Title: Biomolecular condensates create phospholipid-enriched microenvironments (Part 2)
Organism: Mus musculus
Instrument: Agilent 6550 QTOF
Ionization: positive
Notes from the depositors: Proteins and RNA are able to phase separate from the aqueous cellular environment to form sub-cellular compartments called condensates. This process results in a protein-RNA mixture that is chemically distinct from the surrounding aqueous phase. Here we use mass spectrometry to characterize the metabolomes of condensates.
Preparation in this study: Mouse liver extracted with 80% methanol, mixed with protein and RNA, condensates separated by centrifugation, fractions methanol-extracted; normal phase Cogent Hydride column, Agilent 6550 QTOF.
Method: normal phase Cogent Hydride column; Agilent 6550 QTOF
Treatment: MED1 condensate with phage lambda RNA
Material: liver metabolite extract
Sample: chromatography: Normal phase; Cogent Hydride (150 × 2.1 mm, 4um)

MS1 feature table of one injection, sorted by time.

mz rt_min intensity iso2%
317.1 24.36 1.2e4 -
359.0 24.45 1.1e4 -
435.0 24.63 1.0e4 -
111.1 25.27 2.1e4 -
367.2 25.36 1.2e4 -
296.1 25.44 2.4e4 -
247.1 25.52 2.4e4 -
367.2 25.59 1.3e4 -
177.1 25.84 1.0e4 -
331.1 25.97 1.2e4 -
60.1 26.23 7.4e3 -
119.1 26.25 1.3e4 -
420.3 26.27 6.9e3 -
133.1 26.28 7.0e3 -
163.1 26.30 9.4e3 -
239.1 26.30 7.2e3 -
225.1 26.32 6.7e3 -
269.2 26.33 5.1e3 -
81.0 26.35 4.8e3 -
241.2 26.35 4.6e3 -
121.0 26.37 8.0e3 -
638.1 26.37 5.8e3 -
629.2 26.40 1.4e4 -
337.1 26.40 1.3e4 -
176.1 26.42 2.7e4 -
462.1 26.42 2.0e4 -
433.2 26.42 9.3e3 -
199.2 26.42 3.5e3 -
429.3 26.42 3.4e3 -
231.1 26.42 2.7e3 -
645.1 26.43 1.5e4 -
667.1 26.43 7.0e3 -
226.2 26.43 6.4e3 -
153.1 26.43 5.7e3 -
213.2 26.43 3.8e3 -
369.2 26.43 3.4e3 -
184.1 26.45 2.7e4 -
149.1 26.45 1.5e4 -
375.0 26.45 4.7e3 -
411.0 26.45 4.0e3 -
155.1 26.45 3.2e3 -
301.2 26.45 2.9e3 -
353.0 26.47 2.8e4 -
661.1 26.47 1.2e4 -
235.1 26.48 7.8e3 -
208.0 26.48 5.3e3 -
236.1 26.50 2.2e4 -
391.0 26.50 1.3e4 -
212.2 26.50 1.2e4 -
226.2 26.50 1.1e4 -
428.9 26.50 6.6e3 -
143.1 26.52 2.3e4 -
129.1 26.52 1.7e4 -
209.1 26.52 1.6e4 -
255.2 26.52 1.2e4 -
124.1 26.52 6.6e3 -
466.9 26.52 4.3e3 -
287.2 26.52 4.0e3 -
144.1 26.52 3.2e3 -
223.0 26.53 2.5e4 -
209.1 26.53 2.3e4 -
218.9 26.53 2.3e4 25
242.3 26.53 2.2e4 -
316.9 26.53 2.0e4 -
130.1 26.53 1.7e4 -
446.9 26.53 1.5e4 -
206.1 26.53 1.3e4 -
227.1 26.53 1.2e4 -
194.1 26.53 1.1e4 -
150.1 26.53 1.1e4 -
414.9 26.53 9.8e3 -
122.1 26.53 8.6e3 -
512.9 26.53 7.8e3 -
207.1 26.53 7.6e3 -
218.1 26.53 6.6e3 -
84.1 26.53 5.2e3 -
141.0 26.53 5.1e3 -
208.9 26.53 5.1e3 -
564.9 26.53 4.7e3 -
285.2 26.53 4.4e3 -
140.1 26.53 4.1e3 -
189.1 26.53 4.0e3 -
341.3 26.53 2.0e3 -
482.9 26.55 3.3e4 -
580.9 26.55 2.7e4 -
238.1 26.55 2.7e4 -
678.8 26.55 2.5e4 -
41.0 26.55 2.0e4 -
193.1 26.55 1.9e4 -
432.9 26.55 1.8e4 -
192.1 26.55 1.6e4 -
128.1 26.55 1.5e4 -
278.2 26.55 1.5e4 -
776.8 26.55 1.4e4 -
138.0 26.55 1.3e4 -
116.1 26.55 1.3e4 -
680.8 26.55 1.3e4 -
383.0 26.55 1.3e4 -
484.9 26.55 1.3e4 -
97.1 26.55 1.2e4 -
130.1 26.55 1.2e4 -
222.2 26.55 1.2e4 -
582.9 26.55 1.1e4 -
167.1 26.55 1.1e4 -
132.1 26.55 1.1e4 -
119.1 26.55 1.1e4 -
233.1 26.55 1.0e4 -
120.9 26.55 9.8e3 -
122.1 26.55 9.7e3 -
234.2 26.55 9.6e3 -
99.1 26.55 9.6e3 -
199.1 26.55 9.5e3 -
136.1 26.55 9.4e3 -
778.8 26.55 9.3e3 -
108.1 26.55 9.1e3 -
421.0 26.55 8.9e3 -
161.1 26.55 8.5e3 -
94.1 26.55 7.9e3 -
214.2 26.55 7.3e3 -
164.1 26.55 6.1e3 -
102.1 26.55 6.1e3 -
195.2 26.55 5.9e3 -
220.1 26.55 5.9e3 -
421.9 26.55 5.9e3 -
169.1 26.55 5.6e3 -
151.1 26.55 5.1e3 -
205.1 26.55 5.1e3 -
252.2 26.55 4.8e3 -
196.1 26.55 4.5e3 -
177.1 26.55 4.2e3 -
441.3 26.55 4.0e3 -
182.1 26.55 4.0e3 -
250.2 26.55 4.0e3 -
141.1 26.55 3.5e3 -
165.1 26.55 3.4e3 -
219.2 26.55 2.8e3 -
115.1 26.57 2.7e4 -
88.1 26.57 2.3e4 -
110.1 26.57 2.3e4 -
125.1 26.57 2.1e4 -
128.1 26.57 2.0e4 -
85.1 26.57 1.6e4 -
142.1 26.57 1.4e4 -
155.1 26.57 1.3e4 -
126.1 26.57 1.2e4 -
109.1 26.57 1.1e4 -
152.1 26.57 8.8e3 -
223.1 26.57 8.4e3 -
188.2 26.57 7.5e3 -
168.1 26.57 6.9e3 -
87.1 26.57 5.5e3 -
277.1 26.57 5.2e3 -
182.2 26.57 5.2e3 -
95.0 26.57 5.1e3 -
181.1 26.57 5.1e3 -
133.1 26.57 4.7e3 -
142.1 26.57 4.6e3 -
211.2 26.57 4.5e3 -
114.1 26.57 4.2e3 -
174.1 26.57 3.3e3 -
292.2 26.57 3.3e3 -
363.2 26.57 3.2e3 -
196.2 26.57 2.8e3 -
114.1 26.57 2.7e3 -
60.1 26.57 2.5e3 -
246.2 26.58 1.8e4 20
320.2 26.58 1.3e4 -
189.2 26.58 1.2e4 -
850.9 26.58 1.0e4 -
154.1 26.58 1.0e4 -
203.1 26.58 7.0e3 -
164.1 26.58 7.0e3 -
852.9 26.58 6.4e3 -
217.1 26.58 5.4e3 -
98.1 26.58 4.7e3 -
834.9 26.58 4.1e3 -
204.2 26.58 3.7e3 -
393.0 26.58 2.4e3 -
219.2 26.58 1.9e3 -
737.0 26.60 1.5e4 -
100.1 26.60 1.3e4 -
812.9 26.60 6.9e3 -
103.1 26.60 5.9e3 -
777.0 26.60 5.5e3 -
298.2 26.60 4.3e3 -
190.1 26.60 4.0e3 -
814.9 26.60 3.7e3 -
191.2 26.60 3.3e3 -
101.0 26.60 2.6e3 -
355.0 26.60 2.5e3 -
197.2 26.60 2.5e3 -
147.1 26.61 3.0e4 -
775.0 26.61 1.4e4 -
384.0 26.61 1.1e4 -
146.2 26.61 3.4e3 -
245.1 26.61 3.4e3 -
383.3 26.61 3.1e3 -
273.2 26.61 2.9e3 -
473.3 26.61 2.3e3 -
286.2 26.61 2.1e3 -
461.4 26.63 1.1e4 -
133.1 26.63 5.2e3 -
355.3 26.63 3.1e3 -
399.3 26.63 3.1e3 -
341.3 26.63 2.4e3 -
411.4 26.63 2.2e3 -
153.1 26.65 1.0e4 -
259.1 26.65 8.3e3 -
85.1 26.65 7.5e3 -
739.0 26.65 6.5e3 -
738.0 26.65 4.5e3 -
235.1 26.65 3.7e3 -
183.1 26.65 3.3e3 -
796.9 26.65 2.9e3 -
327.3 26.65 2.9e3 -
119.1 26.66 1.8e4 -
449.3 26.66 1.4e4 -
192.1 26.66 9.3e3 -
1029.1 26.66 8.5e3 -
180.1 26.66 7.0e3 -
759.0 26.66 6.6e3 -
191.1 26.66 5.4e3 -
1067.1 26.66 4.3e3 -
231.1 26.66 4.1e3 -
329.2 26.66 4.0e3 -
1031.1 26.66 3.6e3 -
259.2 26.66 3.0e3 -
297.2 26.66 3.0e3 -
357.2 26.66 2.5e3 -
699.1 26.68 2.4e4 25
383.3 26.68 1.6e4 16
129.1 26.68 1.1e4 -
433.2 26.68 7.6e3 -
721.0 26.68 7.4e3 -
187.1 26.68 5.9e3 -
462.1 26.70 1.4e4 -
247.1 26.70 1.4e4 -
1013.1 26.70 5.2e3 -
675.1 26.70 4.9e3 -
344.0 26.70 4.0e3 -
350.2 26.71 2.2e4 -
991.1 26.71 1.3e4 -
714.0 26.71 4.3e3 -
683.1 26.73 1.3e4 -
215.2 26.73 5.3e3 -
1006.1 26.76 7.2e3 -
975.2 26.78 9.4e3 -
121.1 26.86 1.1e4 -
279.2 26.86 9.3e3 -
222.1 26.90 2.2e4 -
204.1 26.98 1.5e4 -
241.2 27.03 1.3e4 -
269.2 27.03 1.3e4 -
968.1 27.13 1.7e4 -
325.2 27.19 1.6e4 -
420.3 27.19 1.5e4 -
317.1 27.23 1.7e4 -
310.1 27.31 1.7e4 -
255.2 27.38 1.5e4 -
190.1 27.41 1.7e4 -
342.2 27.41 1.6e4 -
317.1 27.43 2.7e4 -
239.1 27.66 1.7e4 -
638.1 27.86 1.8e4 -
325.2 27.86 1.8e4 -
310.1 27.91 1.8e4 -
317.1 27.99 2.8e4 -
190.1 28.00 1.8e4 -
638.1 28.48 1.9e4 -
